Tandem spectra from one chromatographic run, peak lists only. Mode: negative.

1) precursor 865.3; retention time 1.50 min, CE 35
Other peaks (<10%): 818.5; 796.7; 625.7; 465.3; 506.3; 728.2; 322.1; 819.3; 806.1; 508.0; 422.7; 717.8; 643.9; 642.6; 405.1; 774.0; 813.5; 849.0; 356.9
Main peaks (>10%): 668.1; 710.0; 669.2; 524.8; 507.0; 525.9; 710.9; 817.7

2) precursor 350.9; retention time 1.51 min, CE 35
Other peaks (<10%): 293.8; 208.0; 304.9; 307.0; 322.8; 282.8; 294.9; 207.0; 174.9; 281.7
Main peaks (>10%): 292.8; 290.9; 305.9; 291.9; 209.0

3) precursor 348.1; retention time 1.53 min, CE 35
Other peaks (<10%): 278.8; 305.2; 208.1; 280.9; 303.0
Main peaks (>10%): 207.0; 304.1; 290.9

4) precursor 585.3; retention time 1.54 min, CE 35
Other peaks (<10%): 410.3; 537.6; 349.1; 515.7; 518.1; 235.1; 421.2; 540.8; 460.7; 518.8; 500.8; 455.0; 364.9; 362.8; 520.9
Main peaks (>10%): 367.1; 409.1; 539.9; 516.8; 368.2; 538.9

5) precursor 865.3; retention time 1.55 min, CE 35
Other peaks (<10%): 465.1; 728.4; 818.9; 422.8; 817.8; 727.3; 797.7; 625.9; 608.2; 508.0; 321.6; 819.5; 626.8; 820.7; 424.2; 817.0; 772.3; 845.9
Main peaks (>10%): 668.1; 710.0; 507.0; 669.1; 524.8; 711.2

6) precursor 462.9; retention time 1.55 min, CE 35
Other peaks (<10%): 416.8; 372.0; 220.9; 418.3; 275.0; 218.9; 373.0; 395.8; 393.8; 444.9; 276.0; 348.8; 162.9; 402.9; 161.0; 226.1; 286.9; 370.3; 320.0; 207.1
Main peaks (>10%): 404.9; 404.1; 394.8; 405.9; 415.8

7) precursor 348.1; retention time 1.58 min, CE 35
Other peaks (<10%): 278.9; 305.0; 208.1; 280.9
Main peaks (>10%): 304.0; 207.0; 290.9

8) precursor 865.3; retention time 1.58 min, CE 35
Other peaks (<10%): 625.8; 727.7; 608.1; 819.3; 524.4; 321.9; 817.4; 526.1; 818.4; 728.6; 774.0; 508.1; 795.3; 798.7; 842.5; 845.3; 422.8
Main peaks (>10%): 668.1; 710.0; 669.2; 507.0; 525.1; 711.1; 465.2

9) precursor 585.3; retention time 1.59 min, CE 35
Other peaks (<10%): 410.1; 567.2; 538.9; 517.8; 235.1; 348.9; 341.0; 540.7; 447.9; 449.8; 568.2; 364.9; 518.8; 460.9; 536.7; 217.0
Main peaks (>10%): 367.2; 516.8; 409.2; 368.2; 539.7; 537.9

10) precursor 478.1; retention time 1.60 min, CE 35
Other peaks (<10%): 336.9; 292.0; 340.7; 218.9; 433.7; 304.1; 358.1; 354.1; 421.8; 350.9; 385.8; 352.8; 207.2; 288.1; 460.7; 459.7; 459.0
Main peaks (>10%): 388.0; 291.1; 431.9; 420.7; 408.7; 432.8; 430.7; 389.1; 409.9; 348.9; 410.8

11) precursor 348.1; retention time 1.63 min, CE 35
Other peaks (<10%): 278.8; 305.0; 208.0; 320.8
Main peaks (>10%): 303.9; 207.0; 290.8

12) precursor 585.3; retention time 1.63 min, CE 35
Other peaks (<10%): 538.8; 515.8; 518.8; 493.8; 567.0; 410.0; 566.2; 540.8; 421.2; 548.1; 468.1; 344.7; 517.9; 496.2; 349.3
Main peaks (>10%): 367.2; 409.1; 516.7; 539.8; 368.2; 235.1; 537.9

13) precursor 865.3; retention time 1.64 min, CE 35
Other peaks (<10%): 525.9; 818.6; 608.3; 321.7; 728.5; 625.6; 817.5; 422.6; 796.5; 727.8; 607.5; 626.3; 819.6; 466.2; 840.5; 447.1; 660.5; 798.9
Main peaks (>10%): 668.1; 710.0; 669.1; 524.8; 506.8; 711.1; 465.1

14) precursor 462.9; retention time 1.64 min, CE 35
Other peaks (<10%): 417.7; 219.0; 416.7; 220.9; 393.9; 348.9; 418.6; 275.0; 372.0; 160.9; 444.7; 395.8; 286.9; 378.8; 373.0; 370.1; 162.9; 338.2
Main peaks (>10%): 404.8; 405.9; 404.1; 415.9; 394.8

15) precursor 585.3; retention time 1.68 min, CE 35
Other peaks (<10%): 517.7; 349.2; 235.0; 518.8; 515.6; 541.0; 449.1; 565.7; 537.7; 526.9; 500.9; 342.9; 421.4; 496.2; 514.7
Main peaks (>10%): 367.2; 368.2; 409.2; 538.9; 539.9; 516.7

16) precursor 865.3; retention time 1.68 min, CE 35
Other peaks (<10%): 526.0; 817.1; 797.1; 321.7; 508.0; 422.7; 625.8; 818.2; 405.2; 847.8; 608.1; 303.8; 685.7; 562.0; 452.0; 322.9; 262.0
Main peaks (>10%): 668.1; 710.0; 669.1; 507.0; 465.2; 524.9; 711.0; 819.5

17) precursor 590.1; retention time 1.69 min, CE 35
Other peaks (<10%): 370.7; 532.9; 462.9; 507.6; 496.9; 348.8; 571.5; 305.2; 504.8; 461.4; 470.7; 570.5; 531.4; 399.2; 435.5
Main peaks (>10%): 522.6; 448.9; 532.0; 304.0; 206.9; 542.8; 520.2; 520.8; 543.8; 541.9; 544.7; 449.9; 452.3

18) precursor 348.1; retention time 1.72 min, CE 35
Other peaks (<10%): 305.0; 278.9; 208.1; 320.9; 302.8; 280.9
Main peaks (>10%): 304.1; 207.0; 290.9

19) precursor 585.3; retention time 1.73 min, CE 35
Other peaks (<10%): 538.9; 566.8; 235.1; 421.2; 503.7; 349.2; 217.1; 541.8; 526.7; 447.7; 381.0; 363.0; 540.9; 364.1; 233.1; 568.9; 276.8; 410.2; 519.0; 500.9
Main peaks (>10%): 367.2; 409.2; 516.9; 539.9; 368.2; 516.2; 537.8; 518.2

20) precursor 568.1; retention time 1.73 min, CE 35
Other peaks (<10%): 521.8; 523.0; 521.1; 508.9; 520.2; 510.8; 208.2; 550.1; 432.8; 499.9; 218.9; 473.4; 350.9; 404.9; 416.4; 524.1
Main peaks (>10%): 347.8; 207.0; 304.0; 500.8; 498.8

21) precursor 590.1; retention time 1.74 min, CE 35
Other peaks (<10%): 305.2; 496.9; 571.5; 427.9; 464.7; 500.2; 478.2; 455.0; 474.3; 552.8; 461.0; 208.1
Main peaks (>10%): 522.8; 448.9; 531.8; 207.0; 304.1; 522.0; 544.8; 542.7; 532.8; 543.8; 520.6; 462.9; 519.7; 449.9; 541.8; 452.7

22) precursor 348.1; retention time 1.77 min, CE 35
Other peaks (<10%): 305.1; 208.0; 278.9; 303.0; 280.9
Main peaks (>10%): 304.0; 207.0; 290.9

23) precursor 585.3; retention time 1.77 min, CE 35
Other peaks (<10%): 537.6; 538.8; 518.8; 235.0; 526.7; 515.6; 421.2; 517.8; 542.8; 363.0; 565.9; 448.7; 467.5; 527.7; 364.9; 412.8; 492.9; 433.4; 564.8; 450.0; 528.7
Main peaks (>10%): 367.1; 516.8; 368.2; 539.7; 409.2; 349.3

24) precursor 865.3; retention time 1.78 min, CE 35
Other peaks (<10%): 818.0; 321.9; 625.8; 608.1; 525.9; 465.8; 819.9; 727.8; 728.6; 797.0; 818.6; 507.9; 806.9; 609.2
Main peaks (>10%): 668.1; 710.0; 507.0; 669.1; 524.7; 711.2; 465.0

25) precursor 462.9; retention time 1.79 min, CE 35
Other peaks (<10%): 415.9; 220.9; 371.9; 218.9; 418.0; 443.8; 275.0; 373.1; 402.9; 394.1; 161.0; 304.3; 370.2; 348.9; 286.9; 393.3; 374.2; 418.8; 378.7
Main peaks (>10%): 404.8; 405.9; 404.0; 395.0; 416.9

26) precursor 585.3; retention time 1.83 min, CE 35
Other peaks (<10%): 410.3; 537.7; 539.8; 538.7; 517.8; 421.2; 364.9; 518.7; 349.1; 541.5; 567.9; 515.9; 449.9; 565.8; 217.1; 526.5; 500.3; 202.1; 372.7
Main peaks (>10%): 367.1; 409.1; 368.2; 516.8; 235.1

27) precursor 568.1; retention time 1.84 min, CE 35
Other peaks (<10%): 498.9; 510.9; 499.9; 483.9; 509.0; 548.7; 324.9; 520.0; 219.0; 509.9; 432.2; 477.0; 524.9; 286.8; 532.5
Main peaks (>10%): 348.0; 207.0; 500.8; 304.0; 521.8; 521.0; 347.4; 522.8

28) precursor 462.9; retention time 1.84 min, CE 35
Other peaks (<10%): 416.8; 372.0; 394.2; 218.9; 348.9; 220.8; 444.6; 418.7; 373.9; 287.0; 310.7; 275.2; 370.1; 160.9; 373.2
Main peaks (>10%): 404.8; 403.7; 415.9; 405.8; 395.0

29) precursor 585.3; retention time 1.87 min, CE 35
Other peaks (<10%): 235.1; 516.9; 540.7; 538.1; 216.9; 340.9; 349.1; 517.9; 448.3; 410.1; 518.8; 565.9; 566.7; 421.2; 515.8; 495.9; 365.1; 550.0; 364.3; 460.9; 465.3; 432.6
Main peaks (>10%): 367.3; 409.2; 368.2; 539.8; 538.9

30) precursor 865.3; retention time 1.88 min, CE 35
Other peaks (<10%): 608.2; 818.2; 322.1; 507.9; 819.1; 727.7; 816.9; 753.4; 840.2; 796.7; 626.8; 626.2; 422.9; 689.4
Main peaks (>10%): 668.1; 710.1; 506.9; 669.1; 465.1; 524.7; 711.1

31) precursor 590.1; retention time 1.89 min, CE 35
Other peaks (<10%): 449.8; 305.0; 348.9; 572.0; 384.8; 414.9; 454.8; 519.4; 460.9; 208.2; 564.0
Main peaks (>10%): 522.9; 448.9; 532.0; 207.0; 304.1; 522.2; 520.5; 533.1; 542.6; 543.5; 521.4; 497.0; 544.1; 544.9; 452.7; 541.7; 545.8

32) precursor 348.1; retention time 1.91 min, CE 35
Other peaks (<10%): 305.0; 278.9; 208.1; 320.8
Main peaks (>10%): 304.0; 207.0; 290.9

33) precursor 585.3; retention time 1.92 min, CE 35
Other peaks (<10%): 235.1; 538.8; 515.7; 349.2; 537.8; 410.1; 363.1; 566.1; 364.9; 540.6; 340.8; 548.2; 567.0; 528.1; 518.6; 494.2; 421.2; 493.5; 489.0
Main peaks (>10%): 367.1; 409.1; 368.2; 539.7; 516.8

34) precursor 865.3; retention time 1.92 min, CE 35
Other peaks (<10%): 465.2; 727.9; 817.3; 840.7; 466.1; 508.1; 321.9; 608.1; 262.0; 422.8; 818.5; 625.8; 609.1; 795.9; 643.7; 591.2; 797.8; 405.1; 772.9; 774.0; 837.6
Main peaks (>10%): 668.1; 710.0; 669.2; 524.7; 711.0; 506.9

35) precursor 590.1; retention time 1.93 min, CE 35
Other peaks (<10%): 572.8; 450.0; 207.9; 462.9; 571.5; 478.7; 527.0; 460.7; 348.1; 533.8; 500.7; 497.8; 469.5; 327.1
Main peaks (>10%): 522.9; 532.0; 304.1; 449.0; 207.1; 543.8; 521.9; 520.5; 532.9; 496.8; 542.7; 544.8; 541.8; 305.1

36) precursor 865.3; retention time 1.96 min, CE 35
Other peaks (<10%): 524.3; 818.6; 525.9; 321.8; 727.2; 627.5; 608.0; 507.9; 845.8; 447.2; 817.3; 643.9
Main peaks (>10%): 668.1; 710.1; 669.2; 507.0; 525.0; 465.0; 711.2

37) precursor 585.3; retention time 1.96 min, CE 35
Other peaks (<10%): 537.8; 349.2; 235.1; 421.1; 515.7; 540.0; 526.8; 565.7; 410.1; 215.2; 566.8; 364.7; 540.9; 454.0; 546.6; 217.0; 541.9; 567.5
Main peaks (>10%): 367.2; 409.1; 368.3; 538.9; 516.7; 518.2

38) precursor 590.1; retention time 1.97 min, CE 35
Other peaks (<10%): 492.8; 530.0; 570.5; 506.5; 460.8; 542.0; 527.8; 571.8; 545.7; 208.2; 462.9; 497.0; 553.5; 413.2; 498.0
Main peaks (>10%): 522.9; 304.1; 448.9; 531.9; 207.1; 544.6; 543.0; 521.9; 543.8; 532.9; 520.7; 454.7; 450.0

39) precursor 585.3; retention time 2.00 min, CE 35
Other peaks (<10%): 537.8; 515.8; 235.1; 421.3; 526.6; 518.9; 410.2; 539.9; 349.2; 217.0; 540.7; 215.2; 341.1; 541.7; 362.7; 286.9; 361.0
Main peaks (>10%): 367.2; 368.2; 409.2; 516.8; 539.0; 517.9

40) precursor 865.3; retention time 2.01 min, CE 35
Other peaks (<10%): 508.0; 819.0; 817.3; 422.9; 466.0; 727.7; 797.8; 659.1; 607.4; 816.6; 608.8; 796.5; 625.8; 555.0; 786.1
Main peaks (>10%): 668.1; 710.0; 669.2; 506.9; 524.8; 711.1; 465.0; 322.0

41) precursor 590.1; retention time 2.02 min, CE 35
Other peaks (<10%): 305.1; 520.1; 570.0; 368.0; 462.7; 571.6; 570.7; 530.9; 541.8; 391.0; 440.9; 491.5
Main peaks (>10%): 522.9; 448.8; 532.0; 304.0; 207.0; 522.2; 533.0; 572.7; 520.8; 449.8; 496.7; 543.9; 542.8; 452.7; 544.7; 464.8

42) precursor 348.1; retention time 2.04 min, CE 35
Other peaks (<10%): 305.1; 278.9; 208.0; 280.9
Main peaks (>10%): 304.0; 207.0; 290.9

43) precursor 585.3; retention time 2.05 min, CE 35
Other peaks (<10%): 540.5; 518.8; 516.0; 349.1; 421.2; 235.0; 517.8; 217.2; 526.8; 410.3; 565.5; 541.9; 448.9; 394.2; 514.4
Main peaks (>10%): 367.1; 409.0; 516.7; 537.9; 368.1; 539.5

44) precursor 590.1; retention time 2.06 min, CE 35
Other peaks (<10%): 542.4; 347.9; 443.1; 528.1; 572.7; 276.8; 498.8; 395.1
Main peaks (>10%): 304.0; 523.0; 449.0; 522.3; 207.1; 531.9; 544.6; 520.8; 543.6; 532.9; 497.7; 520.1; 571.8; 541.8; 452.8; 305.2; 546.2; 570.9; 462.9; 506.9

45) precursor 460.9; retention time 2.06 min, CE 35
Other peaks (<10%): 413.7; 416.8; 372.2; 318.9; 369.8; 160.9; 391.8; 275.0; 393.9; 305.2; 330.9; 347.9; 401.8; 220.0
Main peaks (>10%): 402.8; 392.8; 403.9; 415.8; 304.0; 207.1; 414.9; 219.0

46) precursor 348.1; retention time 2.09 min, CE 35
Other peaks (<10%): 278.9; 305.0; 208.1
Main peaks (>10%): 207.0; 304.0; 290.8

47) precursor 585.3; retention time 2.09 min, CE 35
Other peaks (<10%): 539.7; 538.8; 537.7; 421.3; 515.9; 410.3; 449.8; 526.7; 540.6; 235.2; 349.2; 565.6; 217.1; 517.9; 566.6; 528.9
Main peaks (>10%): 367.2; 368.3; 409.2; 516.9

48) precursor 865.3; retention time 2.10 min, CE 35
Other peaks (<10%): 819.2; 465.2; 321.8; 608.0; 817.8; 797.6; 728.4; 422.7; 421.9; 758.7; 798.6; 625.9; 759.8; 621.8; 816.7; 834.1
Main peaks (>10%): 668.1; 710.0; 669.1; 507.0; 524.7; 711.1

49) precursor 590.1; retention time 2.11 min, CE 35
Other peaks (<10%): 496.8; 460.6; 454.0; 541.7; 533.7; 478.2; 369.0; 462.0; 491.5; 561.8
Main peaks (>10%): 522.9; 448.9; 304.1; 522.0; 531.7; 207.0; 532.7; 520.7; 543.8; 570.9; 449.9; 542.7; 305.1; 544.7; 462.8; 208.1; 519.9; 572.5

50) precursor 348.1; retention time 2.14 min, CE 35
Other peaks (<10%): 305.0; 278.8; 208.1; 281.0; 303.0
Main peaks (>10%): 207.0; 304.0; 290.9

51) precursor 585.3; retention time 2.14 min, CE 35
Other peaks (<10%): 539.9; 515.9; 539.1; 349.3; 410.2; 518.7; 421.0; 517.8; 540.7; 217.2; 380.7; 365.7; 567.0; 500.5; 541.5; 466.8; 527.0
Main peaks (>10%): 367.2; 409.3; 368.1; 517.0; 235.2

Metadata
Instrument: Thermo Scientific LTQ FT
